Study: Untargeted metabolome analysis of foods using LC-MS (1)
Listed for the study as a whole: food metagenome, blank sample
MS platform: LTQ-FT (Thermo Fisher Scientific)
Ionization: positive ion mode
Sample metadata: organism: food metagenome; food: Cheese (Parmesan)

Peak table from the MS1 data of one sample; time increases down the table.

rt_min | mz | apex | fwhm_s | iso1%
45.32 | 1325.513 | 4.4e5 | 20 | -
45.32 | 1145.427 | 4.2e5 | 14 | -
45.32 | 1103.923 | 4.0e5 | 10 | -
45.32 | 929.324 | 3.3e5 | 17 | -
45.32 | 829.073 | 3.1e5 | 19 | -
45.32 | 850.184 | 2.9e5 | 14 | -
45.32 | 1323.393 | 2.8e5 | 14 | -
45.35 | 1069.157 | 1.2e6 | 14 | -
45.35 | 764.113 | 1.1e6 | 10 | -
45.35 | 1145.028 | 6.4e5 | 19 | -
45.35 | 1144.628 | 5.4e5 | 10 | -
45.35 | 845.073 | 5.0e5 | 34 | -
45.35 | 910.484 | 4.3e5 | 15 | -
45.35 | 975.824 | 4.2e5 | 12 | -
45.35 | 1365.561 | 3.7e5 | 10 | -
45.35 | 891.422 | 3.7e5 | 12 | 92
45.35 | 975.678 | 3.6e5 | 14 | -
45.35 | 930.156 | 3.4e5 | 29 | -
45.35 | 721.199 | 3.4e5 | 12 | -
45.35 | 297.220 | 2.9e5 | 8 | -
45.35 | 1144.428 | 2.9e5 | 15 | -
45.35 | 888.631 | 2.9e5 | 10 | -
45.35 | 445.816 | 2.8e5 | 7 | -
45.35 | 1066.155 | 2.8e5 | 12 | -
45.35 | 1324.713 | 2.8e5 | 12 | -
45.37 | 1336.699 | 1.4e6 | 12 | 107
45.37 | 764.686 | 1.2e6 | 14 | -
45.37 | 1137.627 | 1.1e6 | 10 | 122
45.37 | 965.375 | 1.0e6 | 10 | -
45.37 | 1118.421 | 7.0e5 | 10 | -
45.37 | 975.393 | 5.4e5 | 12 | -
45.37 | 1118.018 | 5.3e5 | 12 | -
45.37 | 1365.157 | 4.8e5 | 10 | -
45.37 | 1145.228 | 4.3e5 | 14 | -
45.37 | 1336.200 | 4.0e5 | 10 | -
45.37 | 736.507 | 3.9e5 | 15 | -
45.37 | 1117.820 | 3.6e5 | 8 | 59
45.37 | 721.400 | 3.3e5 | 12 | -
45.37 | 910.817 | 3.0e5 | 15 | -
45.37 | 297.164 | 2.9e5 | 8 | -
45.37 | 1364.950 | 2.9e5 | 8 | -
45.40 | 748.108 | 1.3e6 | 14 | -
45.40 | 747.965 | 1.2e6 | 12 | -
45.40 | 872.125 | 7.5e5 | 17 | -
45.40 | 1336.450 | 7.4e5 | 14 | 171
45.40 | 764.830 | 6.8e5 | 15 | -
45.40 | 958.533 | 4.7e5 | 12 | -
45.40 | 763.970 | 4.6e5 | 12 | -
45.40 | 1188.373 | 3.9e5 | 10 | -
45.40 | 654.720 | 3.4e5 | 10 | -
45.43 | 748.251 | 1.1e6 | 8 | -
45.43 | 747.821 | 9.9e5 | 12 | -
45.43 | 1070.560 | 7.9e5 | 15 | -
45.43 | 748.394 | 6.8e5 | 14 | -
45.43 | 1307.939 | 6.4e5 | 14 | 172
45.43 | 1188.630 | 5.3e5 | 9 | -
45.43 | 1046.349 | 5.1e5 | 12 | -
45.43 | 690.506 | 4.9e5 | 10 | -
45.43 | 1309.638 | 4.6e5 | 12 | 151
45.43 | 1118.619 | 4.4e5 | 12 | -
45.43 | 1015.920 | 4.2e5 | 9 | -
45.43 | 1015.789 | 4.0e5 | 8 | -
45.43 | 999.679 | 3.8e5 | 15 | -
45.43 | 1015.669 | 3.6e5 | 10 | -
45.43 | 888.466 | 3.4e5 | 12 | -
45.43 | 873.425 | 3.2e5 | 14 | 117
45.43 | 958.362 | 3.2e5 | 8 | -
45.43 | 1082.087 | 3.0e5 | 12 | -
45.43 | 866.071 | 2.9e5 | 14 | -
45.46 | 1308.191 | 8.3e5 | 15 | 137
45.46 | 1151.701 | 7.7e5 | 12 | 70
45.46 | 874.954 | 6.1e5 | 8 | -
45.46 | 748.537 | 4.8e5 | 8 | -
45.46 | 1118.220 | 3.9e5 | 17 | -
45.46 | 1016.044 | 3.6e5 | 14 | -
45.46 | 1000.108 | 3.3e5 | 10 | -
45.46 | 941.811 | 3.1e5 | 10 | -
45.46 | 884.003 | 2.9e5 | 9 | -
45.49 | 1008.788 | 7.0e5 | 17 | -
45.49 | 1122.035 | 5.7e5 | 10 | -
45.49 | 986.958 | 5.3e5 | 15 | -
45.49 | 1188.878 | 5.2e5 | 7 | -
45.49 | 865.870 | 5.1e5 | 5 | -
45.49 | 1086.245 | 4.9e5 | 12 | -
45.49 | 1049.945 | 4.6e5 | 12 | -
45.49 | 875.122 | 4.4e5 | 20 | -
45.49 | 1166.457 | 4.4e5 | 14 | -
45.49 | 875.291 | 4.2e5 | 10 | -
45.49 | 1049.744 | 4.2e5 | 10 | -
45.49 | 999.825 | 4.0e5 | 12 | -
45.49 | 1161.195 | 3.7e5 | 12 | -
45.49 | 984.521 | 3.3e5 | 10 | -
45.49 | 984.723 | 3.2e5 | 8 | -
45.49 | 1105.213 | 3.2e5 | 10 | -
45.49 | 675.872 | 2.9e5 | 8 | -
45.52 | 1176.602 | 8.2e5 | 8 | -
45.52 | 1086.013 | 6.8e5 | 15 | -
45.52 | 987.360 | 6.6e5 | 7 | -
45.52 | 1176.680 | 6.5e5 | 12 | -
45.52 | 1008.869 | 6.4e5 | 8 | 50
45.52 | 941.409 | 5.3e5 | 14 | -
45.52 | 1086.090 | 5.0e5 | 24 | -
45.52 | 999.965 | 4.8e5 | 17 | -
45.52 | 941.613 | 4.6e5 | 8 | -
45.52 | 987.562 | 4.0e5 | 8 | -
45.52 | 1230.654 | 3.8e5 | 10 | -
45.52 | 654.594 | 3.8e5 | 14 | -
45.52 | 1052.560 | 3.6e5 | 14 | -
45.52 | 1086.473 | 3.5e5 | 14 | -
45.52 | 424.933 | 3.2e5 | 20 | -
45.52 | 394.580 | 3.1e5 | 20 | -
45.52 | 1086.072 | 2.9e5 | 8 | -
45.54 | 1112.518 | 1.3e6 | 15 | -
45.54 | 309.060 | 1.2e6 | 8 | -
45.54 | 1008.725 | 9.7e5 | 8 | -
45.54 | 556.293 | 8.2e5 | 17 | -
45.54 | 1121.893 | 7.8e5 | 12 | -
45.54 | 613.794 | 7.7e5 | 24 | -
45.54 | 1391.488 | 7.4e5 | 17 | -
45.54 | 370.875 | 7.3e5 | 15 | -
45.54 | 987.161 | 6.9e5 | 10 | -
45.54 | 556.193 | 6.9e5 | 15 | -
45.54 | 526.782 | 6.6e5 | 14 | 89
45.54 | 941.478 | 6.5e5 | 15 | -
45.54 | 556.393 | 6.2e5 | 17 | -
45.54 | 1008.515 | 6.1e5 | 17 | -
45.54 | 370.808 | 5.9e5 | 15 | -
45.54 | 370.942 | 5.8e5 | 15 | -
45.54 | 986.758 | 5.0e5 | 12 | -
45.54 | 556.307 | 4.8e5 | 17 | -
45.54 | 1008.582 | 4.0e5 | 15 | -
45.54 | 556.207 | 3.8e5 | 14 | -
45.54 | 556.094 | 3.7e5 | 10 | -
45.54 | 927.733 | 3.5e5 | 12 | -
45.54 | 1348.909 | 3.2e5 | 31 | -
45.54 | 1353.987 | 3.1e5 | 39 | -
45.54 | 460.345 | 3.0e5 | 34 | -
45.54 | 371.009 | 2.9e5 | 8 | -
45.54 | 370.742 | 2.8e5 | 10 | -
45.54 | 841.122 | 2.7e5 | 31 | -
45.57 | 926.901 | 1.2e6 | 15 | 107
45.57 | 695.868 | 1.2e6 | 19 | -
45.57 | 695.492 | 1.1e6 | 12 | 101
45.57 | 843.093 | 9.5e5 | 39 | -
45.57 | 463.488 | 7.7e5 | 12 | 113
45.57 | 1112.921 | 7.5e5 | 14 | -
45.57 | 612.644 | 7.4e5 | 42 | -
45.57 | 516.972 | 7.1e5 | 41 | -
45.57 | 794.957 | 6.8e5 | 14 | -
45.57 | 974.010 | 6.8e5 | 20 | 134
45.57 | 1120.606 | 6.4e5 | 31 | -
45.57 | 1124.107 | 6.3e5 | 31 | -
45.57 | 696.119 | 6.3e5 | 14 | -
45.57 | 747.085 | 6.0e5 | 42 | -
45.57 | 1127.630 | 5.7e5 | 31 | -
45.57 | 941.545 | 5.7e5 | 17 | -
45.57 | 1122.354 | 5.4e5 | 29 | -
45.57 | 481.132 | 5.1e5 | 39 | -
45.57 | 846.067 | 5.0e5 | 24 | -
45.57 | 1008.437 | 4.9e5 | 19 | -
45.57 | 955.498 | 4.8e5 | 15 | -
45.57 | 830.833 | 4.5e5 | 15 | -
45.57 | 696.243 | 4.5e5 | 10 | -
45.57 | 839.160 | 4.5e5 | 39 | -
45.57 | 556.185 | 4.4e5 | 19 | -
45.57 | 463.504 | 4.4e5 | 15 | 105
45.57 | 924.818 | 4.4e5 | 15 | -
45.57 | 1176.430 | 4.4e5 | 14 | 106
45.57 | 1242.016 | 4.3e5 | 14 | -
45.57 | 556.386 | 4.3e5 | 15 | -
45.57 | 552.410 | 4.1e5 | 37 | -
45.57 | 941.342 | 4.1e5 | 19 | 163
45.57 | 792.561 | 4.0e5 | 22 | -
45.57 | 1129.398 | 4.0e5 | 24 | -
45.57 | 1176.851 | 3.6e5 | 12 | -
45.57 | 479.849 | 3.3e5 | 29 | -
45.57 | 482.099 | 3.3e5 | 27 | -
45.57 | 954.496 | 3.3e5 | 15 | -
45.57 | 1296.504 | 3.3e5 | 12 | -
45.57 | 480.490 | 3.1e5 | 34 | -
45.57 | 518.088 | 3.1e5 | 29 | -
45.57 | 463.556 | 3.0e5 | 10 | -
45.57 | 695.732 | 2.9e5 | 12 | -
45.60 | 309.171 | 1.4e6 | 14 | -
45.60 | 927.404 | 1.0e6 | 17 | -
45.60 | 463.670 | 1.0e6 | 15 | -
45.60 | 463.753 | 8.5e5 | 14 | -
45.60 | 614.737 | 8.3e5 | 41 | -
45.60 | 519.209 | 8.2e5 | 27 | 30
45.60 | 463.587 | 7.9e5 | 15 | -
45.60 | 962.240 | 7.7e5 | 31 | -
45.60 | 309.227 | 7.6e5 | 15 | -
45.60 | 463.494 | 7.5e5 | 15 | 116
45.60 | 1389.731 | 7.5e5 | 15 | -
45.60 | 750.201 | 7.1e5 | 41 | -
45.60 | 613.784 | 7.1e5 | 8 | -
45.60 | 309.005 | 7.0e5 | 15 | -
45.60 | 1008.654 | 6.9e5 | 20 | -
45.60 | 690.499 | 6.9e5 | 10 | -
45.60 | 1059.589 | 6.4e5 | 17 | -
45.60 | 1064.581 | 5.2e5 | 12 | -
45.60 | 792.275 | 4.9e5 | 20 | -
45.60 | 610.565 | 4.6e5 | 41 | -
45.60 | 847.062 | 4.5e5 | 36 | -
45.60 | 1112.855 | 4.5e5 | 15 | -
45.60 | 518.835 | 4.2e5 | 41 | -
45.60 | 265.004 | 4.1e5 | 12 | -
45.60 | 397.424 | 4.1e5 | 10 | -
45.60 | 1108.583 | 4.0e5 | 22 | -
45.60 | 264.956 | 4.0e5 | 10 | -
45.60 | 397.496 | 4.0e5 | 8 | -
45.60 | 1121.751 | 3.7e5 | 17 | -
45.60 | 556.407 | 3.6e5 | 14 | -
45.60 | 265.052 | 3.6e5 | 8 | -
45.60 | 397.567 | 3.6e5 | 10 | -
45.60 | 483.070 | 3.4e5 | 37 | -
45.60 | 615.789 | 3.3e5 | 31 | -
45.60 | 966.115 | 3.2e5 | 25 | -
45.60 | 674.480 | 3.1e5 | 39 | -
45.60 | 562.509 | 2.8e5 | 31 | -
45.60 | 560.756 | 2.8e5 | 34 | -
45.60 | 539.590 | 2.7e5 | 37 | -
45.63 | 778.270 | 1.5e6 | 14 | -
45.63 | 681.737 | 1.0e6 | 10 | -
45.63 | 562.949 | 9.1e5 | 31 | -
45.63 | 964.820 | 8.5e5 | 31 | -
45.63 | 517.715 | 7.9e5 | 34 | -
45.63 | 562.070 | 7.4e5 | 34 | -
45.63 | 613.805 | 7.3e5 | 36 | -
45.63 | 967.414 | 7.3e5 | 31 | -
45.63 | 959.674 | 7.0e5 | 27 | -
45.63 | 677.018 | 6.7e5 | 27 | -
45.63 | 561.194 | 6.3e5 | 41 | -
45.63 | 560.320 | 6.1e5 | 41 | -
45.63 | 926.773 | 6.1e5 | 15 | -
45.63 | 973.843 | 6.0e5 | 19 | 189
45.63 | 1089.311 | 5.7e5 | 15 | 52
45.63 | 748.640 | 5.5e5 | 34 | -
45.63 | 681.863 | 5.4e5 | 20 | -
45.63 | 556.285 | 5.4e5 | 15 | -
45.63 | 920.015 | 5.2e5 | 7 | 85
45.63 | 1104.017 | 5.2e5 | 12 | -
45.63 | 673.218 | 5.1e5 | 25 | -
45.63 | 920.514 | 5.0e5 | 14 | -
45.63 | 563.831 | 4.6e5 | 34 | -
45.63 | 1176.515 | 3.9e5 | 12 | -
45.63 | 613.688 | 3.9e5 | 29 | -
45.63 | 1109.388 | 3.7e5 | 17 | -
45.63 | 309.283 | 3.6e5 | 12 | -
45.63 | 681.111 | 3.4e5 | 12 | -
45.63 | 520.712 | 3.4e5 | 24 | -
45.63 | 926.735 | 3.3e5 | 15 | -
45.63 | 927.028 | 3.2e5 | 14 | 170
45.63 | 792.131 | 3.2e5 | 8 | -
45.63 | 751.768 | 3.2e5 | 36 | -
45.63 | 463.911 | 3.1e5 | 10 | -
45.63 | 671.961 | 3.1e5 | 31 | -
45.63 | 559.448 | 3.0e5 | 32 | -
45.63 | 463.639 | 2.7e5 | 10 | -
45.63 | 564.716 | 2.6e5 | 37 | -
45.66 | 779.271 | 1.3e6 | 14 | -
45.66 | 923.987 | 9.5e5 | 20 | 131
45.66 | 1108.784 | 8.6e5 | 19 | -
45.66 | 789.155 | 8.4e5 | 20 | -
45.66 | 1109.183 | 7.5e5 | 19 | -
45.66 | 1089.914 | 6.8e5 | 15 | -
45.66 | 792.418 | 6.7e5 | 19 | -
45.66 | 1059.389 | 6.5e5 | 17 | -
45.66 | 1361.222 | 6.1e5 | 12 | -
45.66 | 552.418 | 5.7e5 | 22 | -
45.66 | 907.936 | 5.1e5 | 15 | 252
45.66 | 955.337 | 4.6e5 | 15 | -
45.66 | 1125.865 | 4.5e5 | 29 | -
45.66 | 424.943 | 4.1e5 | 31 | -
45.66 | 394.590 | 4.1e5 | 34 | -
45.66 | 931.630 | 4.1e5 | 12 | -
45.66 | 1041.581 | 3.9e5 | 17 | -
45.66 | 518.461 | 3.8e5 | 31 | -
45.66 | 454.069 | 3.8e5 | 12 | -
45.66 | 1004.867 | 3.8e5 | 15 | -
45.66 | 454.152 | 3.6e5 | 10 | -
45.66 | 1241.846 | 3.6e5 | 15 | -
45.66 | 695.366 | 3.6e5 | 14 | -
45.66 | 454.083 | 3.5e5 | 14 | -
45.66 | 1101.275 | 3.3e5 | 10 | -
45.66 | 1104.804 | 3.0e5 | 20 | -
45.66 | 1241.675 | 2.8e5 | 12 | -
45.66 | 482.422 | 2.8e5 | 41 | -
45.66 | 681.987 | 2.8e5 | 12 | -
45.66 | 450.503 | 2.8e5 | 25 | -
45.68 | 681.362 | 1.4e6 | 14 | -
45.68 | 1059.189 | 8.6e5 | 15 | -
45.68 | 1058.987 | 8.0e5 | 14 | -
45.68 | 454.074 | 7.3e5 | 14 | -
45.68 | 1108.985 | 7.1e5 | 17 | -
45.68 | 302.780 | 6.8e5 | 14 | -
45.68 | 454.241 | 6.3e5 | 15 | -
45.68 | 1058.786 | 6.3e5 | 17 | 52
45.68 | 1065.011 | 5.8e5 | 12 | -
45.68 | 908.396 | 5.7e5 | 12 | -
45.68 | 302.836 | 4.9e5 | 15 | -
45.68 | 1090.115 | 4.2e5 | 15 | -
45.68 | 454.166 | 4.1e5 | 12 | -
45.68 | 1004.701 | 3.5e5 | 17 | 133
45.68 | 454.250 | 3.3e5 | 10 | -
45.68 | 792.703 | 3.1e5 | 14 | -
45.68 | 453.991 | 3.0e5 | 12 | 106
45.68 | 863.992 | 2.9e5 | 8 | -
45.71 | 454.157 | 8.0e5 | 12 | -
45.71 | 681.236 | 8.0e5 | 15 | -
45.71 | 302.725 | 6.3e5 | 15 | -
45.71 | 920.180 | 5.3e5 | 17 | 93
45.71 | 544.889 | 4.8e5 | 10 | -
45.71 | 954.836 | 4.7e5 | 22 | 144
45.71 | 1085.772 | 3.8e5 | 12 | -
45.71 | 363.272 | 3.7e5 | 10 | -
45.71 | 778.667 | 3.5e5 | 17 | -
45.71 | 544.789 | 3.4e5 | 12 | -
45.71 | 1009.010 | 3.2e5 | 20 | -
45.71 | 938.828 | 3.2e5 | 15 | 150
45.71 | 544.989 | 3.0e5 | 8 | -
45.71 | 363.205 | 2.8e5 | 8 | -
45.71 | 363.339 | 2.7e5 | 7 | -
45.71 | 938.661 | 2.6e5 | 15 | 174
45.74 | 905.147 | 9.6e5 | 12 | 86
45.74 | 1089.513 | 8.3e5 | 17 | -
45.74 | 955.003 | 6.4e5 | 14 | -
45.74 | 1064.725 | 4.7e5 | 14 | -
45.74 | 1027.184 | 4.7e5 | 10 | -
45.74 | 950.902 | 4.5e5 | 14 | -
45.74 | 919.988 | 3.5e5 | 8 | -
45.74 | 1027.386 | 3.4e5 | 8 | -
45.74 | 1089.453 | 3.3e5 | 12 | -
45.74 | 1026.545 | 3.2e5 | 5 | -
45.74 | 1104.218 | 3.2e5 | 15 | -
45.74 | 776.126 | 3.0e5 | 10 | -
45.74 | 776.269 | 3.0e5 | 7 | -
45.77 | 905.313 | 1.1e6 | 8 | -
45.77 | 1086.172 | 6.8e5 | 24 | -
45.77 | 684.697 | 6.1e5 | 12 | 96
45.77 | 1086.578 | 5.5e5 | 12 | -
45.77 | 1086.374 | 5.4e5 | 14 | -
45.77 | 905.649 | 5.1e5 | 12 | -
45.77 | 1026.983 | 4.3e5 | 12 | -
45.77 | 904.979 | 4.1e5 | 19 | -
45.77 | 955.505 | 3.7e5 | 15 | -
45.77 | 1004.531 | 2.6e5 | 10 | -
45.80 | 1052.124 | 6.2e5 | 20 | -
45.80 | 1085.979 | 4.5e5 | 17 | -
45.80 | 1052.409 | 4.2e5 | 10 | -
45.80 | 1039.257 | 4.0e5 | 14 | 96
45.80 | 919.822 | 3.8e5 | 8 | -
45.80 | 1166.147 | 3.7e5 | 14 | -
45.80 | 920.734 | 3.5e5 | 10 | -
45.80 | 864.492 | 3.4e5 | 14 | -
45.80 | 893.090 | 2.7e5 | 15 | -
45.83 | 1166.393 | 1.0e6 | 10 | 119
45.83 | 1077.095 | 5.9e5 | 12 | 104
45.83 | 927.131 | 5.6e5 | 12 | -
45.83 | 920.484 | 3.2e5 | 19 | 106
45.83 | 775.984 | 3.1e5 | 15 | -
45.83 | 920.607 | 3.1e5 | 19 | -
45.83 | 1227.479 | 3.0e5 | 17 | -
45.85 | 1051.982 | 6.6e5 | 20 | -
45.85 | 933.318 | 5.6e5 | 8 | -
45.85 | 933.716 | 5.0e5 | 12 | -
45.85 | 933.518 | 4.5e5 | 17 | -
45.85 | 1052.267 | 4.2e5 | 20 | -
45.85 | 1051.695 | 4.2e5 | 19 | -
45.85 | 933.917 | 3.1e5 | 14 | -
45.85 | 1152.318 | 3.0e5 | 15 | -
45.85 | 1227.145 | 3.0e5 | 17 | -
45.85 | 1052.555 | 2.7e5 | 19 | -
45.85 | 558.187 | 2.6e5 | 9 | -
45.88 | 729.671 | 1.1e6 | 12 | 49
45.88 | 894.102 | 1.0e6 | 14 | -
45.88 | 745.083 | 9.7e5 | 10 | -
45.88 | 744.584 | 7.6e5 | 14 | 156
45.88 | 729.421 | 7.1e5 | 14 | 144
45.88 | 1051.837 | 6.4e5 | 19 | -
45.88 | 892.192 | 6.1e5 | 12 | -
45.88 | 1226.978 | 4.3e5 | 12 | 125
45.88 | 1488.167 | 3.9e5 | 10 | 139
45.88 | 372.221 | 3.2e5 | 10 | -
45.88 | 558.312 | 3.1e5 | 10 | -
45.91 | 1040.221 | 1.0e6 | 12 | 231
45.91 | 1248.467 | 1.0e6 | 14 | -
45.91 | 1041.056 | 9.9e5 | 14 | -
45.91 | 892.048 | 7.6e5 | 14 | -
45.91 | 893.100 | 6.7e5 | 14 | -
45.91 | 891.905 | 5.2e5 | 15 | -
45.91 | 744.416 | 4.6e5 | 14 | 76
45.91 | 1116.247 | 3.8e5 | 12 | 129
45.91 | 1248.066 | 3.8e5 | 14 | -
45.91 | 892.477 | 3.4e5 | 10 | -
45.91 | 1022.963 | 3.2e5 | 14 | -
45.91 | 906.166 | 3.1e5 | 7 | -
45.91 | 372.304 | 3.0e5 | 10 | -
45.91 | 972.510 | 2.9e5 | 9 | -
45.91 | 1226.811 | 2.9e5 | 17 | 187
